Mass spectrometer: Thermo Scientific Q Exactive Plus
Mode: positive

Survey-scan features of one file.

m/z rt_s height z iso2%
547.0932 663 4.9e5 - -
546.8423 663 4.3e5 2 -
585.3715 664 3.3e6 - -
585.5720 664 2.9e6 - -
585.1709 664 2.5e6 - -
571.7501 664 1.7e6 1 21
581.9666 664 1.7e6 - -
585.7730 664 1.6e6 - -
578.5608 664 1.4e6 - -
568.3449 664 1.4e6 - -
568.5454 664 1.3e6 - -
575.1553 664 1.3e6 1 -
582.1669 664 1.2e6 - -
389.2682 664 1.2e6 - -
571.9507 664 1.2e6 - -
442.3160 664 1.1e6 - -
578.7616 664 1.1e6 - -
574.9546 664 1.0e6 - -
571.5487 664 1.0e6 - -
568.1440 664 1.0e6 - -
575.3560 664 1.0e6 - -
502.2867 664 9.8e5 3 -
578.3589 664 7.7e5 - -
585.9746 664 7.5e5 - -
568.7465 664 6.6e5 - -
558.3486 664 6.3e5 - -
578.9621 664 6.3e5 - -
575.5569 664 6.3e5 - -
572.1518 664 6.1e5 - -
727.2056 664 6.0e5 - -
582.3674 664 5.8e5 - -
566.9515 664 4.4e5 - -
513.6376 665 3.6e6 3 -
589.3015 665 2.0e6 1 -
761.4392 665 1.9e6 2 -
570.5570 665 1.5e6 - -
570.3563 665 1.1e6 - -
570.7578 665 1.1e6 - -
507.9622 665 1.1e6 3 -
496.6110 665 7.1e5 3 -
752.9258 665 6.5e5 2 -
570.9593 665 6.5e5 - -
708.6876 665 6.2e5 - -
560.3414 665 6.2e5 - -
553.5301 665 5.9e5 - -
567.1519 665 5.6e5 - -
557.8495 665 5.4e5 - -
727.4565 665 5.4e5 - -
568.9464 665 5.2e5 - -
567.3534 665 5.0e5 - -
557.1369 665 4.7e5 - -
553.3294 665 4.7e5 - -
572.3518 665 4.6e5 - -
560.5420 665 4.5e5 - -
563.5462 665 4.3e5 - -
593.9758 666 3.4e6 - -
594.5779 666 2.7e6 - -
590.7715 666 2.5e6 - -
587.3656 666 2.3e6 - -
580.5554 666 1.9e6 - -
580.7561 666 1.8e6 1 -
590.9721 666 1.8e6 - -
587.5666 666 1.8e6 1 104
577.1497 666 1.7e6 1 -
590.5708 666 1.7e6 - -
583.9606 666 1.6e6 1 -
584.1615 666 1.6e6 - -
469.6115 666 1.6e6 3 -
580.9568 666 1.6e6 - -
580.3548 666 1.4e6 1 -
576.9487 666 1.3e6 1 -
579.1616 666 1.2e6 - -
584.3618 666 1.2e6 - -
587.1653 666 1.2e6 - -
577.3506 666 1.2e6 - -
583.7603 666 1.1e6 - -
591.1724 666 9.8e5 - -
579.7639 666 9.3e5 - -
577.5523 666 9.1e5 - -
738.2121 666 8.9e5 - -
724.4027 666 8.8e5 2 -
244.1907 666 8.5e5 - -
558.1000 666 8.3e5 - -
226.1801 666 7.2e5 - -
565.9416 666 7.2e5 - -
569.1466 666 6.9e5 - -
591.3713 666 6.9e5 - -
575.7567 666 6.8e5 - -
466.1968 666 6.2e5 - -
719.4433 666 5.9e5 2 -
719.6944 666 4.9e5 - -
463.9363 666 4.9e5 3 -
562.3355 666 4.5e5 - -
839.5632 667 4.4e6 1 16
603.1825 667 3.4e6 - -
834.6083 667 3.2e6 1 -
602.7811 667 3.1e6 - -
603.3835 667 2.4e6 - -
599.5772 667 2.3e6 - -
90.8411 667 2.2e6 - -
589.3606 667 2.1e6 - -
579.3622 667 2.0e6 - -
695.4003 667 1.9e6 2 -
468.3313 667 1.9e6 1 -
592.7660 667 1.7e6 1 82
596.1712 667 1.7e6 - -
588.3688 667 1.6e6 - -
589.1594 667 1.6e6 1 -
586.1558 667 1.5e6 - -
522.6374 667 1.5e6 3 -
592.9669 667 1.5e6 - -
596.3723 667 1.3e6 - -
516.9620 667 1.3e6 3 -
599.3757 667 1.3e6 - -
579.5637 667 1.3e6 - -
585.7538 667 1.2e6 1 -
595.9708 667 1.1e6 - -
431.2764 667 1.0e6 1 -
596.5724 667 9.6e5 - -
90.8395 667 9.4e5 - -
586.3576 667 9.4e5 - -
337.2524 667 8.6e5 - -
589.7622 667 8.4e5 - -
603.5840 667 8.2e5 - -
599.9783 667 8.1e5 - -
815.5657 667 8.1e5 - -
781.5601 667 8.0e5 - -
584.7620 667 7.8e5 - -
575.9570 667 7.8e5 - -
577.7515 667 7.8e5 - -
572.5520 667 7.7e5 - -
568.8562 667 7.7e5 - -
452.3368 667 7.3e5 1 -
686.8870 667 7.0e5 - -
569.1072 667 7.0e5 - -
565.7409 667 6.8e5 - -
241.1949 667 6.0e5 - -
658.3633 667 6.0e5 2 -
574.3458 667 5.9e5 - -
774.9388 667 5.9e5 2 -
562.5359 667 5.8e5 - -
105.0697 667 4.9e5 - -
871.4999 667 4.9e5 1 -
353.2474 667 4.9e5 - -
91.0541 667 4.8e5 - -
579.9656 667 4.8e5 - -
424.3054 667 3.5e6 - -
599.7772 667 2.0e6 - -
783.4523 667 1.9e6 2 -
585.9547 667 1.8e6 1 -
371.2579 667 1.7e6 1 40
588.1673 667 1.7e6 - -
598.1658 667 1.5e6 - -
605.1771 667 1.5e6 - -
608.5827 667 1.5e6 - -
587.9669 667 1.3e6 - -
592.5651 667 1.3e6 1 -
596.7723 667 1.2e6 - -
608.7840 667 1.1e6 - -
511.2857 667 1.1e6 3 -
594.3116 667 1.0e6 - -
571.1408 667 1.0e6 - -
595.1618 667 9.5e5 - -
601.9728 667 8.9e5 - -
581.1567 667 7.9e5 - -
746.4159 667 7.4e5 2 -
574.5462 667 7.3e5 - -
593.3675 667 7.0e5 - -
605.3778 667 6.9e5 - -
584.5620 667 6.5e5 - -
589.9622 667 6.0e5 - -
680.3763 667 5.7e5 2 -
571.3427 667 5.7e5 - -
586.5578 667 5.6e5 - -
730.7002 667 4.6e5 - -
570.9404 667 4.5e5 - -
97.4247 667 4.4e5 - -
611.7873 668 4.0e6 - -
611.9878 668 3.3e6 - -
611.5865 668 2.7e6 - -
612.1886 668 2.3e6 - -
290.2689 668 2.1e6 - -
484.2870 668 1.7e6 3 -
608.3822 668 1.6e6 - -
596.9730 668 1.4e6 - -
601.5709 668 1.2e6 1 77
597.1736 668 1.2e6 - -
598.3659 668 1.2e6 - -
601.7717 668 1.2e6 - -
594.9601 668 1.2e6 - -
604.9767 668 1.2e6 - -
608.1815 668 1.1e6 - -
612.3892 668 9.8e5 - -
604.7754 668 8.7e5 - -
598.5671 668 8.4e5 - -
478.6115 668 7.6e5 3 -
580.1136 668 6.2e5 - -
595.3625 668 6.1e5 - -
598.7675 668 6.0e5 - -
579.8624 668 5.1e5 - -
467.2598 668 5.1e5 3 -
583.3526 668 4.9e5 - -
608.9846 668 4.7e5 - -
583.5524 668 4.5e5 - -
542.9882 669 4.3e6 3 -
620.5924 669 3.3e6 - -
620.7929 669 2.6e6 - -
620.3917 669 1.8e6 - -
620.9940 669 1.5e6 - -
617.1872 669 1.3e6 - -
537.3127 669 1.2e6 3 -
531.6373 669 1.2e6 3 -
525.9619 669 1.1e6 3 -
606.9712 669 9.5e5 - -
613.7818 669 9.2e5 - -
610.3765 669 9.2e5 1 -
805.4654 669 8.9e5 2 -
610.5774 669 8.7e5 - -
607.1720 669 8.6e5 - -
520.1663 669 8.6e5 - -
617.3885 669 8.3e5 - -
472.9362 669 8.1e5 3 -
603.7661 669 7.9e5 - -
606.7697 669 7.2e5 - -
610.1752 669 6.9e5 1 -
616.9863 669 6.7e5 - -
597.3753 669 6.7e5 - -
603.3636 669 6.4e5 - -
613.9829 669 6.4e5 1 -
520.3333 669 6.3e5 - -
603.9680 669 5.7e5 - -
607.3732 669 5.6e5 - -
617.5887 669 5.2e5 - -
582.1579 669 5.0e5 - -
605.7780 670 1.3e6 - -
605.9786 670 9.1e5 - -
605.5772 670 9.0e5 - -
626.1933 670 8.9e5 - -
291.1128 670 8.2e5 - -
613.5806 670 6.9e5 - -
602.3744 670 6.9e5 - -
622.7878 670 6.4e5 - -
591.1200 670 5.8e5 - -
619.3825 670 5.2e5 - -
606.1801 670 5.2e5 - -
622.9886 670 4.4e5 - -
629.3978 671 1.8e6 - -
629.5981 671 1.7e6 - -
629.1969 671 1.2e6 - -
629.7993 671 1.2e6 - -
527.5038 671 1.1e6 3 -
615.7760 671 8.4e5 - -
625.9924 671 7.8e5 - -
615.9769 671 7.5e5 - -
527.3365 671 7.4e5 3 -
612.5714 671 7.2e5 - -
614.3827 671 6.7e5 - -
619.1816 671 5.7e5 - -
622.5869 671 5.7e5 - -
625.7913 671 5.3e5 - -
622.3862 671 4.3e5 - -
407.2790 671 4.3e6 1 -
557.6639 671 3.8e6 3 -
498.9619 671 1.8e6 3 -
638.2029 671 1.8e6 - -
638.4035 671 1.8e6 - -
534.8414 671 1.5e6 3 -
551.9881 671 1.3e6 3 -
546.3126 671 1.3e6 3 -
638.0020 671 1.2e6 - -
534.6741 671 1.1e6 3 -
638.6046 671 1.1e6 - -
540.6371 671 1.0e6 3 -
614.7844 671 8.9e5 - -
614.5834 671 8.3e5 - -
621.1750 671 8.0e5 - -
634.7976 671 7.9e5 - -
487.6114 671 7.6e5 3 -
520.6521 671 7.5e5 - -
624.5815 671 7.4e5 - -
493.2869 671 6.6e5 3 -
634.9986 671 6.2e5 - -
631.5926 671 6.0e5 1 75
827.4786 671 5.8e5 2 -
624.7819 671 5.5e5 - -
634.5963 671 5.2e5 - -
517.9817 671 5.1e5 - -
631.3924 671 5.1e5 - -
621.5780 671 4.9e5 - -
532.1708 671 4.8e5 - -
491.1543 671 4.5e5 - -
602.1262 671 4.5e5 - -
627.7862 671 4.5e5 1 -
474.2716 671 4.4e5 3 -
628.1876 671 4.3e5 - -
520.8198 671 4.3e5 - -
506.2779 672 2.5e6 1 -
542.1790 672 1.8e6 - -
542.3464 672 1.7e6 - -
647.0080 672 1.3e6 - -
647.2086 672 1.3e6 - -
453.2303 672 1.2e6 - -
623.5894 672 8.3e5 - -
542.0118 672 8.1e5 - -
623.3887 672 8.0e5 - -
647.4100 672 7.7e5 - -
646.8075 672 7.4e5 - -
633.3870 672 6.5e5 - -
623.1880 672 6.4e5 - -
530.8277 672 5.1e5 - -
643.8038 672 4.8e5 - -
640.3977 672 4.4e5 - -
572.3390 673 3.2e6 3 -
513.6377 673 1.9e6 3 -
549.5167 673 1.7e6 3 -
218.1541 673 1.1e6 - -
549.3495 673 1.1e6 3 -
566.6639 673 1.1e6 3 -
560.9885 673 1.1e6 3 -
555.3122 673 1.0e6 3 -
655.8134 673 9.3e5 - -
656.0142 673 8.6e5 - -
632.1938 673 7.7e5 - -
502.2865 673 7.1e5 3 -
655.6124 673 6.9e5 - -
632.3945 673 6.5e5 - -
507.9624 673 6.3e5 - -
532.4899 673 6.2e5 - -
535.3268 673 5.5e5 - -
631.9934 673 5.3e5 - -
488.9467 673 5.3e5 3 -
638.3380 673 5.1e5 - -
496.6113 673 4.8e5 - -
642.3932 673 4.8e5 - -
556.8547 674 2.0e6 - -
556.6876 674 1.0e6 3 -
664.6187 674 7.5e5 - -
539.9946 674 7.4e5 1 -
664.8192 674 6.8e5 - -
554.0170 674 6.1e5 - -
542.6651 674 6.1e5 - -
640.9991 674 5.8e5 - -
641.1999 674 4.9e5 - -
654.4023 674 4.4e5 - -
554.1838 674 4.4e5 - -
537.1716 674 4.4e5 - -
640.7987 674 4.3e5 - -
587.0144 675 3.3e6 3 -
564.1924 675 2.1e6 3 -
528.3129 675 2.0e6 3 -
564.3594 675 1.8e6 - -
469.3521 675 1.8e6 - -
581.3390 675 1.1e6 3 -
575.6634 675 9.6e5 3 -
522.6377 675 8.8e5 3 -
569.9882 675 8.8e5 3 -
564.0253 675 8.7e5 - -
550.1696 675 7.0e5 - -
561.3546 675 6.5e5 - -
561.5219 675 6.0e5 - -
550.0025 675 6.0e5 - -
650.0045 675 5.3e5 - -
511.2846 675 5.2e5 - -
552.8405 675 5.1e5 - -
544.5093 675 5.0e5 - -
649.8042 675 4.3e5 - -
442.3372 675 2.6e6 1 -
571.5299 675 2.0e6 - -
571.3627 675 9.9e5 3 -
568.6924 675 7.5e5 - -
516.9620 675 6.6e5 3 -
503.6222 675 6.2e5 3 -
560.1780 675 5.5e5 - -
557.3397 675 5.5e5 2 -
547.1645 675 5.5e5 1 -
559.3525 675 5.3e5 - -
552.0139 675 4.6e5 - -
658.6092 675 4.4e5 - -
601.6897 676 3.5e6 3 -
542.9881 676 2.1e6 3 -
578.8678 676 1.8e6 - -
579.0350 676 1.6e6 - -
596.0143 676 1.3e6 3 -
590.3388 676 1.0e6 3 -
584.6636 676 9.7e5 3 -
578.7005 676 9.4e5 - -
576.0299 676 7.7e5 - -
576.1973 676 7.5e5 - -
537.3132 676 6.8e5 3 -
564.8448 676 6.7e5 - -
570.3541 676 6.1e5 - -
566.5224 676 5.8e5 - -
573.1920 676 5.1e5 2 -
567.5163 676 4.3e5 - -
407.2790 677 2.2e6 - -
424.3055 677 2.0e6 - -
334.2740 677 1.8e6 - -
586.2056 677 1.7e6 3 -
425.3104 677 1.3e6 - -
586.0385 677 9.1e5 3 -
